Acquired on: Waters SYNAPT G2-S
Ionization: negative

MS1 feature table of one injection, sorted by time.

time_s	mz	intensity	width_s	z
650	327.248	1.7e2	58	-
650	327.124	1.7e2	44	-
650	379.204	1.6e2	44	-
650	265.110	1.6e2	32	-
653	287.065	3.0e2	160	-
653	394.162	2.5e2	169	-
653	169.095	1.8e2	41	-
653	378.145	1.8e2	40	-
653	395.302	1.7e2	102	-
653	440.168	1.4e2	32	-
656	669.409	2.7e2	52	-
656	337.179	2.4e2	26	-
656	424.161	2.1e2	113	-
656	469.133	1.8e2	26	-
656	224.060	1.8e2	55	-
656	263.165	1.7e2	20	-
656	217.114	1.7e2	35	-
656	772.428	1.4e2	24	-
659	267.146	2.9e2	58	-
659	571.312	2.4e2	67	-
659	398.218	2.3e2	122	-
659	835.418	2.0e2	168	-
659	616.312	1.9e2	46	-
659	251.130	1.8e2	18	-
659	489.277	1.8e2	35	-
659	598.472	1.8e2	101	-
659	308.149	1.5e2	63	-
662	134.057	2.4e2	24	-
662	668.473	2.3e2	113	-
662	254.043	2.1e2	58	-
662	228.164	2.1e2	32	-
662	429.133	2.0e2	15	-
662	1032.488	1.7e2	46	-
662	223.136	1.5e2	26	-
662	167.078	1.2e2	43	-
665	397.144	2.8e2	75	-
665	310.146	2.1e2	26	-
665	384.923	2.0e2	26	-
665	223.102	1.8e2	23	-
665	195.035	1.6e2	46	-
665	209.159	1.5e2	46	-
670	257.043	4.1e2	160	-
670	730.385	2.4e2	52	1
670	840.413	1.9e2	41	-
670	182.015	1.7e2	20	-
670	187.140	1.6e2	46	-
673	245.086	2.7e2	163	-
673	387.275	2.5e2	110	-
673	298.243	1.9e2	26	-
673	160.900	1.9e2	110	-
673	168.037	1.8e2	29	-
673	455.123	1.5e2	26	-
673	98.950	1.4e2	23	-
673	559.404	1.4e2	24	-
673	516.303	1.3e2	26	-
676	741.439	4.2e2	247	-
676	227.133	2.7e2	47	-
676	114.946	2.7e2	247	-
676	323.150	2.6e2	41	-
676	519.343	2.5e2	90	-
676	178.956	2.5e2	227	-
676	471.309	2.2e2	61	-
676	237.114	2.1e2	20	-
676	225.083	2.0e2	29	-
676	251.132	1.9e2	23	-
679	286.143	2.6e2	128	-
679	253.082	2.6e2	15	-
679	117.938	2.5e2	142	-
679	322.208	2.3e2	81	-
679	279.124	2.2e2	41	-
679	295.185	1.8e2	64	-
679	167.044	1.4e2	26	-
682	201.044	4.2e2	203	-
682	93.046	2.2e2	75	-
682	381.145	1.7e2	21	-
682	173.126	1.3e2	23	-
685	491.327	3.0e2	64	-
685	357.149	2.5e2	41	-
685	193.105	2.4e2	49	-
685	169.095	2.3e2	38	-
685	144.991	2.2e2	29	-
685	146.994	2.0e2	81	-
688	256.237	3.9e2	17	-
688	197.160	2.4e2	113	-
688	653.454	2.3e2	38	-
688	199.104	2.2e2	41	-
688	579.204	1.8e2	20	-
688	240.029	1.8e2	38	-
688	145.001	1.7e2	38	-
691	353.134	3.5e2	35	-
691	363.211	3.2e2	163	-
691	425.240	2.6e2	87	-
691	384.148	2.6e2	145	-
691	682.484	2.2e2	55	-
691	287.147	2.0e2	96	-
691	405.179	1.9e2	32	-
691	725.451	1.8e2	46	-
691	379.204	1.6e2	29	-
691	397.320	1.6e2	23	-
694	162.027	2.2e2	23	-
694	239.095	2.1e2	40	-
694	369.162	2.1e2	125	-
694	1032.490	1.6e2	20	-
694	489.276	1.6e2	26	-
694	453.373	1.5e2	46	-
694	217.116	1.5e2	32	-
694	585.329	1.5e2	17	-
694	451.193	1.5e2	35	-
699	839.421	4.2e2	44	-
699	610.502	3.6e2	14	-
699	258.049	2.1e2	23	-
699	599.341	1.7e2	23	-
702	287.183	3.3e2	55	-
702	197.997	2.9e2	174	-
702	395.375	2.7e2	87	-
702	249.034	2.3e2	84	-
702	215.132	1.8e2	78	-
702	557.302	1.8e2	18	-
702	237.112	1.7e2	20	-
702	449.272	1.5e2	26	-
705	267.143	2.9e2	41	-
705	377.150	2.6e2	124	-
705	267.159	2.5e2	29	-
705	391.238	2.2e2	113	-
705	380.261	2.1e2	29	-
705	299.183	1.9e2	49	-
705	398.218	1.8e2	20	-
705	274.980	1.8e2	101	-
705	269.136	1.7e2	41	-
705	337.230	1.5e2	37	-
705	1031.492	1.5e2	18	-
708	201.119	2.6e2	38	-
708	244.986	1.8e2	87	-
708	616.311	1.8e2	49	-
708	179.043	1.8e2	32	-
708	348.944	1.7e2	32	-
708	243.197	1.5e2	40	-
708	405.251	1.4e2	23	-
708	840.418	1.4e2	41	-
708	1018.571	1.3e2	26	-
711	187.048	4.2e2	76	-
711	682.486	2.7e2	107	-
711	474.262	2.2e2	52	-
711	253.085	2.2e2	26	-
711	1175.662	1.7e2	72	-
711	544.285	1.7e2	15	-
714	304.909	3.5e2	142	-
714	310.143	2.2e2	15	-
714	669.410	2.2e2	64	-
714	429.138	2.0e2	23	-
714	350.116	2.0e2	87	-
714	199.102	1.7e2	38	-
717	323.180	2.4e2	41	-
717	772.425	2.4e2	26	-
717	292.983	2.0e2	58	-
717	211.139	1.9e2	41	-
717	951.594	1.8e2	78	-
717	503.294	1.4e2	14	-
720	328.177	2.4e2	61	-
720	337.177	2.2e2	29	-
720	171.073	2.2e2	142	-
720	153.982	2.0e2	72	-
720	239.096	1.7e2	32	-
720	181.059	1.6e2	67	-
723	365.192	2.6e2	49	-
723	323.154	2.2e2	17	-
723	333.200	2.1e2	99	-
723	432.175	2.0e2	35	-
723	209.088	1.7e2	29	-
723	215.169	1.7e2	38	-
723	505.319	1.6e2	20	-
723	140.019	1.6e2	40	-
723	655.378	1.5e2	17	-
728	357.156	3.0e2	160	-
728	167.043	1.9e2	41	-
728	327.258	1.5e2	26	-
728	399.262	1.5e2	23	-
731	744.499	3.0e2	20	-
731	325.159	2.7e2	37	-
731	475.151	2.5e2	197	-
731	212.983	2.2e2	78	-
731	485.323	2.0e2	87	-
731	227.168	1.9e2	55	-
731	169.095	1.7e2	21	-
731	283.153	1.7e2	35	-
734	93.057	3.2e2	256	-
734	792.430	2.9e2	229	-
734	467.388	1.7e2	29	-
734	197.088	1.4e2	20	-
737	257.041	3.2e2	69	-
737	223.136	2.7e2	50	-
737	254.042	2.5e2	49	-
737	231.103	2.1e2	35	-
737	378.905	1.8e2	67	-
737	253.083	1.6e2	37	-
737	286.969	1.6e2	32	-
737	267.233	1.4e2	21	-
740	258.055	3.3e2	79	-
740	293.142	2.2e2	38	-
740	337.174	1.9e2	23	-
740	243.181	1.8e2	81	-
743	533.355	1.8e2	43	-
743	235.067	1.8e2	47	-
743	263.130	1.7e2	47	-
743	384.923	1.6e2	41	-
743	179.043	1.6e2	20	-
743	684.380	1.4e2	35	-
746	119.986	4.4e2	90	-
746	245.085	2.3e2	38	-
746	337.159	2.2e2	46	-
746	489.277	2.0e2	35	-
746	299.147	1.8e2	29	-
746	469.264	1.5e2	26	-
746	337.230	1.3e2	26	-
749	626.506	2.7e2	58	-
749	395.238	2.6e2	37	-
749	229.148	2.5e2	26	-
749	287.062	1.9e2	35	-
749	731.391	1.8e2	38	-
749	131.002	1.6e2	32	-
749	285.240	1.5e2	49	-
752	361.155	3.4e2	66	-
752	103.987	2.9e2	264	-
752	354.140	2.8e2	116	-
752	789.550	2.3e2	43	-
752	716.427	2.2e2	20	-
752	251.166	1.8e2	69	-
752	145.060	1.8e2	73	-
752	481.402	1.6e2	23	-
752	544.283	1.6e2	23	-
752	278.140	1.5e2	29	-
752	805.560	1.5e2	38	-
752	319.222	1.4e2	26	-
757	398.216	2.4e2	66	-
757	286.143	2.4e2	46	-
757	367.348	1.9e2	26	-
757	258.050	1.9e2	20	-
757	255.160	1.6e2	20	-
757	253.045	1.2e2	29	-
760	166.934	3.9e2	191	-
760	165.038	3.5e2	174	-
760	967.583	3.1e2	223	-
760	351.174	2.6e2	101	-
760	310.925	1.8e2	17	-
763	201.119	1.9e2	24	-
763	429.135	1.8e2	29	-
763	217.114	1.8e2	52	-
766	839.423	3.4e2	32	-
766	950.598	2.7e2	29	-
766	788.918	2.6e2	18	-
766	223.988	1.9e2	37	-
766	737.501	1.8e2	55	-
769	245.985	3.1e2	163	-
769	424.160	2.6e2	102	-
769	297.167	1.8e2	35	-
772	187.941	2.6e2	58	-
772	387.273	2.5e2	70	-
772	431.166	2.2e2	29	-
772	367.204	2.2e2	79	-
772	338.201	1.9e2	76	-
772	393.218	1.7e2	21	-
772	492.323	1.5e2	29	-
775	126.915	4.0e2	314	-
775	962.563	4.0e2	139	1
775	243.969	3.3e2	222	-
775	131.023	3.2e2	189	-
775	600.493	2.5e2	67	-
775	261.038	2.4e2	58	-
775	193.094	2.1e2	70	-
775	616.311	2.0e2	32	-
775	238.075	1.6e2	38	-
775	837.445	1.3e2	23	-
778	226.804	3.2e2	76	-
778	171.991	2.9e2	224	-
778	267.124	2.0e2	29	-
778	738.425	1.7e2	38	-
781	187.948	4.0e2	38	-
781	185.968	1.9e2	49	-
781	510.286	1.9e2	29	-
781	158.901	1.7e2	20	-
781	138.113	1.4e2	35	-
786	554.229	3.6e2	75	-
786	229.147	1.9e2	20	-
786	223.136	1.8e2	26	-
786	840.414	1.6e2	38	-
789	260.108	2.4e2	43	-
792	1017.567	2.1e2	73	-
792	717.425	2.1e2	20	-
792	98.950	2.0e2	64	-
792	350.118	1.8e2	38	-
795	215.169	2.1e2	20	-
795	951.595	1.4e2	20	-
798	337.174	2.8e2	26	-
798	439.254	2.5e2	29	-
798	197.026	2.0e2	29	-
798	245.084	1.8e2	21	-
801	167.115	3.6e2	50	-
804	287.065	3.0e2	107	-
804	461.138	2.6e2	78	-
804	313.100	2.3e2	66	-
804	223.102	2.3e2	76	-
804	410.145	2.0e2	44	-
807	425.241	3.5e2	101	-
807	310.144	3.4e2	32	-
807	365.189	3.1e2	254	-
807	349.231	3.1e2	20	-
807	269.137	2.7e2	47	-
807	237.081	2.2e2	61	-
807	299.146	1.8e2	35	-
810	193.094	3.6e2	26	-
810	287.147	2.9e2	46	-
810	323.160	2.8e2	116	-
810	287.183	2.4e2	69	-
815	499.339	4.4e2	107	-
815	398.218	4.0e2	17	-
815	285.241	3.8e2	26	-
815	441.183	3.6e2	47	-
815	401.109	3.6e2	69	-
815	443.283	3.4e2	122	-
815	309.202	3.2e2	55	-
815	295.173	3.1e2	47	-
815	365.142	3.1e2	52	-
815	517.328	3.0e2	58	-
815	336.221	2.9e2	29	-
815	725.453	2.1e2	29	-
818	363.211	3.8e2	206	-
818	585.329	3.7e2	81	-
818	571.463	3.4e2	61	-
818	143.997	3.2e2	58	-
818	817.446	3.2e2	58	-
818	405.252	3.0e2	29	-
818	281.137	3.0e2	46	-
818	287.220	2.9e2	50	-
818	297.166	2.8e2	32	-
818	323.146	2.8e2	67	-
818	429.138	2.8e2	49	-
818	569.266	2.7e2	52	-
818	368.224	2.6e2	26	-
818	168.038	2.6e2	122	-
818	243.198	2.3e2	17	-
821	639.440	4.1e2	46	-
821	367.275	4.1e2	76	-
821	631.454	4.0e2	43	-
821	840.415	3.4e2	24	-
821	156.989	3.4e2	55	-
821	293.139	3.3e2	165	-
821	572.310	3.2e2	20	-
821	641.384	3.1e2	58	-
821	251.131	3.0e2	99	-
821	433.315	3.0e2	32	-
821	331.115	2.9e2	49	-
821	353.154	2.8e2	81	-
821	397.145	2.8e2	142	-
821	627.369	2.8e2	26	-
821	196.067	2.7e2	160	-
821	577.410	2.6e2	34	-
821	255.125	2.6e2	81	-
821	641.421	2.6e2	34	-
821	697.441	2.4e2	49	-
824	570.307	4.3e2	18	-
824	727.430	4.2e2	58	-
824	295.152	4.1e2	38	-
824	745.509	4.1e2	50	-
824	509.431	4.0e2	78	-
824	485.325	4.0e2	154	-
824	1175.662	4.0e2	29	-
824	295.182	3.9e2	32	-
824	269.247	3.6e2	20	-
824	614.353	3.6e2	44	-
824	218.987	3.4e2	200	-
824	623.531	3.4e2	21	-
824	387.102	3.4e2	52	-
824	637.375	3.1e2	55	-
824	481.308	3.1e2	35	-
824	369.326	3.0e2	24	-
824	275.089	2.9e2	285	-
824	626.530	2.8e2	29	-
824	354.194	2.8e2	84	-
824	626.499	2.8e2	50	-
824	299.183	2.8e2	58	-
824	835.415	2.8e2	50	-
824	267.233	2.6e2	70	-
824	497.309	2.6e2	47	-
824	399.169	2.6e2	26	-
827	313.161	4.4e2	78	-
827	409.296	4.2e2	90	-
827	642.336	4.2e2	29	1
827	441.236	4.1e2	119	-
827	726.335	4.0e2	61	-
827	197.161	3.8e2	110	-
827	383.304	3.8e2	46	-
827	725.462	3.8e2	61	-
827	777.471	3.8e2	32	-
827	721.507	3.7e2	81	-
827	295.177	3.6e2	99	-
827	670.553	3.4e2	12	-
827	475.151	3.3e2	63	-
827	341.261	3.1e2	23	-
827	582.474	3.0e2	41	-
827	482.407	3.0e2	69	-
